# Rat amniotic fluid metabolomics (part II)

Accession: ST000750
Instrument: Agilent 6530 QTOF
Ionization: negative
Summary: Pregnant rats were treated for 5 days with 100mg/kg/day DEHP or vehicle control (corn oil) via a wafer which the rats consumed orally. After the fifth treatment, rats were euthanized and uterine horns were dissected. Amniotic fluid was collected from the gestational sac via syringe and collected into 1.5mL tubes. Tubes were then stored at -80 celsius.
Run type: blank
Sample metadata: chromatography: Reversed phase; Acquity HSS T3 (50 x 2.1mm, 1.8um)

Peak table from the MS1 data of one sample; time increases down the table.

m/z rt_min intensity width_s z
383.123 1.29 1.0e4 4 1
73.031 1.29 8.0e3 5 -
174.977 1.29 7.5e3 4 -
257.029 1.29 4.6e3 3 -
216.043 1.29 4.2e3 6 -
320.075 1.29 4.0e3 4 1
342.051 1.29 4.0e3 4 -
236.971 1.29 3.4e3 5 -
441.082 1.29 2.5e3 5 -
176.976 1.29 2.1e3 7 -
399.095 1.29 1.8e3 4 -
218.040 1.29 1.7e3 5 -
295.983 1.29 1.6e3 5 -
99.010 1.29 1.4e3 5 -
240.023 1.30 2.7e3 4 -
463.151 1.31 3.2e3 4 1
306.095 1.31 2.7e3 3 -
421.101 1.31 2.1e3 6 1
222.992 1.32 3.8e3 8 -
219.081 1.33 4.7e3 5 -
341.033 1.33 3.1e3 3 -
199.072 1.33 2.4e3 10 -
260.026 1.34 6.2e3 4 -
347.109 1.34 5.7e3 5 1
357.050 1.34 2.1e3 5 -
311.051 1.34 1.6e3 6 -
215.052 1.34 7.9e3 4 -
161.044 1.35 7.9e3 5 1
113.021 1.35 4.6e3 14 1
283.042 1.35 1.8e3 4 -
319.069 1.36 1.4e3 3 -
162.839 1.38 2.3e3 18 -
140.987 1.38 1.5e3 23 -
160.842 1.39 2.4e3 15 -
269.087 1.42 1.9e3 8 -
216.038 1.43 2.3e3 8 -
133.050 1.44 5.1e3 6 -
257.082 1.45 2.3e3 6 -
290.081 1.45 1.4e3 9 -
260.045 1.46 3.9e3 14 -
242.100 1.46 3.2e3 14 -
304.088 1.46 2.3e3 5 -
190.042 1.46 1.9e3 11 -
213.011 1.46 1.5e3 10 -
547.329 1.47 1.0e4 8 1
231.134 1.47 7.3e3 4 -
462.240 1.47 5.4e3 9 1
389.185 1.47 4.8e3 5 1
258.046 1.47 4.5e3 5 -
179.055 1.47 4.1e3 15 -
283.161 1.47 3.9e3 10 -
576.282 1.47 3.2e3 5 1
257.078 1.47 2.3e3 7 -
154.919 1.47 2.3e3 20 -
324.099 1.47 1.7e3 6 -
265.991 1.47 1.7e3 7 -
351.017 1.47 1.5e3 13 -
177.034 1.48 8.5e3 10 1
338.181 1.48 5.8e3 5 1
217.030 1.48 5.2e3 13 -
226.074 1.48 4.0e3 9 -
88.040 1.48 2.8e3 4 -
318.086 1.48 2.4e3 12 -
250.024 1.48 2.0e3 9 -
351.149 1.48 1.6e3 10 -
508.051 1.48 1.5e3 10 1
491.193 1.48 1.5e3 5 -
203.049 1.49 1.0e4 6 -
245.062 1.49 6.4e3 9 -
225.061 1.49 3.4e3 10 -
310.139 1.49 2.5e3 4 -
266.061 1.49 2.5e3 13 -
255.961 1.49 2.0e3 10 -
257.958 1.49 1.5e3 8 -
214.067 1.49 1.5e3 8 -
120.013 1.49 4.4e3 12 -
297.118 1.49 2.9e3 8 1
239.021 1.49 2.4e3 5 -
351.072 1.49 1.5e3 8 -
188.045 1.50 5.5e3 6 -
267.076 1.50 4.3e3 4 1
311.133 1.50 2.5e3 6 -
232.998 1.50 2.4e3 6 -
342.001 1.50 1.9e3 13 -
174.076 1.50 1.6e3 6 -
303.052 1.51 2.5e3 9 -
269.085 1.51 1.9e3 7 -
250.028 1.52 2.5e3 6 -
222.044 1.54 3.8e3 6 -
256.115 1.54 5.8e3 10 1
283.102 1.54 2.9e3 8 -
199.074 1.54 2.6e3 11 -
345.133 1.54 2.5e3 11 -
310.148 1.54 2.1e3 4 -
145.054 1.54 1.5e3 8 -
309.085 1.54 1.5e3 13 -
147.065 1.55 4.2e3 10 -
205.036 1.55 2.1e3 4 -
149.042 1.56 3.2e3 9 -
199.033 1.57 1.8e3 6 -
